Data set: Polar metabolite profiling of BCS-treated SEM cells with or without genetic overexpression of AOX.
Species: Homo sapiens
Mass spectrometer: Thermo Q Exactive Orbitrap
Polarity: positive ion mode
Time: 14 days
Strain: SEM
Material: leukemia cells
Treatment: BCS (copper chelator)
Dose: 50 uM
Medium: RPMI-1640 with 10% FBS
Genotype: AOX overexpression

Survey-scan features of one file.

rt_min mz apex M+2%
7.18 308.096 6.6e4 -
7.18 227.102 6.1e4 -
7.18 154.049 6.1e4 -
7.18 353.096 5.4e4 -
7.18 385.085 5.3e4 -
7.18 524.041 5.3e4 -
7.18 188.128 5.2e4 -
7.18 288.202 5.1e4 -
7.18 220.117 4.3e4 -
7.21 538.003 5.6e5 -
7.21 190.107 4.9e5 -
7.21 320.076 3.7e5 -
7.21 387.101 3.3e5 -
7.21 207.062 2.7e5 -
7.21 217.117 2.5e5 -
7.21 128.034 1.9e5 -
7.21 324.038 1.8e5 -
7.21 640.030 1.5e5 -
7.21 433.106 1.5e5 -
7.21 127.050 9.5e4 -
7.21 558.929 9.3e4 -
7.21 294.081 9.1e4 -
7.21 288.070 9.0e4 -
7.21 283.079 7.7e4 -
7.21 277.135 7.3e4 -
7.21 195.061 6.2e4 -
7.21 218.110 6.1e4 -
7.21 409.083 5.8e4 -
7.21 243.097 5.2e4 -
7.21 229.081 5.1e4 -
7.21 252.049 4.1e4 -
7.21 132.065 3.9e4 -
7.23 270.073 2.7e5 -
7.23 155.010 2.6e5 -
7.23 116.036 2.5e5 -
7.23 304.065 1.5e5 -
7.23 338.033 1.1e5 -
7.23 160.096 8.8e4 -
7.23 73.065 5.6e4 -
7.23 304.247 5.4e4 -
7.23 95.060 4.0e4 -
7.26 636.035 2.0e5 -
7.26 187.180 1.8e5 -
7.26 460.201 1.2e5 -
7.26 760.574 1.1e5 -
7.26 354.200 1.1e5 -
7.26 176.128 9.6e4 -
7.26 307.112 9.4e4 -
7.26 322.075 8.7e4 -
7.26 176.992 7.4e4 -
7.26 438.376 6.8e4 -
7.26 164.143 6.3e4 -
7.26 196.126 5.6e4 -
7.26 432.277 5.5e4 -
7.26 400.252 4.6e4 -
7.26 336.324 4.4e4 -
7.28 122.079 2.3e5 -
7.28 366.049 1.7e5 -
7.28 116.060 1.3e5 -
7.28 442.097 1.2e5 -
7.28 452.320 6.8e4 -
7.28 115.094 6.8e4 -
7.28 175.090 6.4e4 -
7.28 393.148 6.0e4 -
7.28 230.139 4.8e4 -
7.28 283.174 4.7e4 -
7.28 198.112 3.9e4 -
7.28 213.112 3.8e4 -
7.30 251.046 2.4e5 -
7.30 174.997 2.1e5 -
7.30 116.083 2.1e5 -
7.30 121.087 1.8e5 -
7.30 481.112 1.6e5 -
7.30 244.093 1.1e5 -
7.30 202.071 1.1e5 -
7.30 392.164 9.7e4 -
7.30 190.049 9.2e4 -
7.30 377.164 9.0e4 -
7.30 213.159 8.5e4 -
7.30 231.133 8.5e4 -
7.30 219.018 8.2e4 -
7.30 100.075 8.0e4 -
7.30 295.210 7.5e4 -
7.30 147.091 7.4e4 -
7.30 79.021 6.6e4 -
7.30 152.070 6.4e4 -
7.30 388.252 6.2e4 -
7.30 211.096 5.1e4 -
7.30 415.007 4.7e4 -
7.30 137.096 3.6e4 -
7.33 157.097 1.8e5 -
7.33 501.388 1.8e5 -
7.33 176.091 1.3e5 -
7.33 155.045 1.3e5 -
7.33 150.127 1.2e5 -
7.33 290.268 8.6e4 -
7.33 506.345 7.3e4 -
7.33 228.122 6.6e4 -
7.33 343.257 6.5e4 -
7.33 309.039 5.5e4 -
7.33 207.123 5.1e4 -
7.33 270.115 4.7e4 -
7.33 233.174 4.7e4 -
7.33 185.117 4.4e4 -
7.33 168.065 3.6e4 -
7.35 151.096 3.2e5 -
7.35 327.156 2.2e5 -
7.35 372.138 1.1e5 -
7.35 191.127 8.9e4 -
7.35 310.174 7.8e4 -
7.35 87.104 7.4e4 -
7.35 333.171 6.3e4 -
7.35 228.086 5.7e4 -
7.35 154.086 5.4e4 -
7.35 291.081 5.0e4 -
7.35 167.033 4.9e4 -
7.35 526.430 4.8e4 -
7.35 109.101 4.7e4 -
7.35 163.111 3.9e4 -
7.35 354.334 3.5e4 -
7.38 294.053 3.1e5 -
7.38 146.117 1.9e5 -
7.38 157.169 1.2e5 -
7.38 256.175 1.0e5 -
7.38 323.106 9.8e4 -
7.38 138.091 7.8e4 -
7.38 424.101 7.5e4 -
7.38 393.288 7.1e4 -
7.38 178.159 6.6e4 -
7.38 499.065 6.4e4 -
7.38 194.102 5.8e4 -
7.38 363.170 5.6e4 -
7.38 758.210 4.9e4 -
7.38 461.204 4.3e4 -
7.38 421.320 4.2e4 -
7.38 219.174 3.7e4 -
7.40 152.047 4.4e5 -
7.40 158.092 1.4e5 -
7.40 130.122 1.4e5 -
7.40 536.164 1.1e5 -
7.40 778.507 9.2e4 -
7.40 359.252 7.4e4 -
7.40 203.062 5.9e4 -
7.40 89.079 5.5e4 -
7.40 139.075 5.3e4 -
7.40 128.107 5.1e4 -
7.40 293.195 4.9e4 -
7.40 235.168 4.8e4 -
7.40 174.112 4.6e4 -
7.40 445.380 4.5e4 -
7.40 195.137 4.4e4 -
7.40 235.153 4.4e4 -
7.40 179.063 4.3e4 -
7.40 175.071 4.1e4 -
7.40 175.148 3.6e4 -
7.43 203.138 1.8e5 -
7.43 321.127 1.7e5 -
7.43 202.180 9.2e4 -
7.43 384.293 6.5e4 -
7.43 181.122 6.3e4 -
7.43 112.075 5.4e4 -
7.43 315.121 5.0e4 -
7.43 389.030 5.0e4 -
7.45 123.099 6.1e4 -
7.45 156.138 5.1e4 -
7.45 143.154 4.4e4 -
7.48 241.154 3.5e5 -
7.48 246.060 9.9e4 -
7.48 456.160 8.2e4 -
7.48 184.112 5.3e4 -
7.48 684.194 4.8e4 -
7.48 139.111 4.1e4 -
7.48 177.112 3.9e4 -
7.48 101.070 3.8e4 -
7.50 285.057 4.5e5 -
7.50 115.039 1.7e5 -
7.50 308.132 1.3e5 -
7.50 319.062 8.5e4 -
7.50 301.030 7.9e4 -
7.50 197.044 6.3e4 -
7.50 310.109 5.3e4 -
7.50 198.185 4.9e4 -
7.50 297.133 4.9e4 -
7.50 261.241 3.7e4 -
7.53 124.087 1.9e5 -
7.53 230.065 1.3e5 -
7.53 118.065 1.0e5 -
7.53 182.072 8.3e4 -
7.53 164.066 8.1e4 -
7.53 367.047 7.9e4 -
7.53 440.102 7.9e4 -
7.53 192.178 5.3e4 -
7.53 293.174 4.1e4 -
7.53 252.008 3.8e4 -
7.53 240.152 3.8e4 -
7.55 119.049 5.1e5 -
7.55 444.147 5.0e5 -
7.55 147.044 4.2e5 -
7.55 144.096 3.4e5 -
7.55 189.123 2.5e5 -
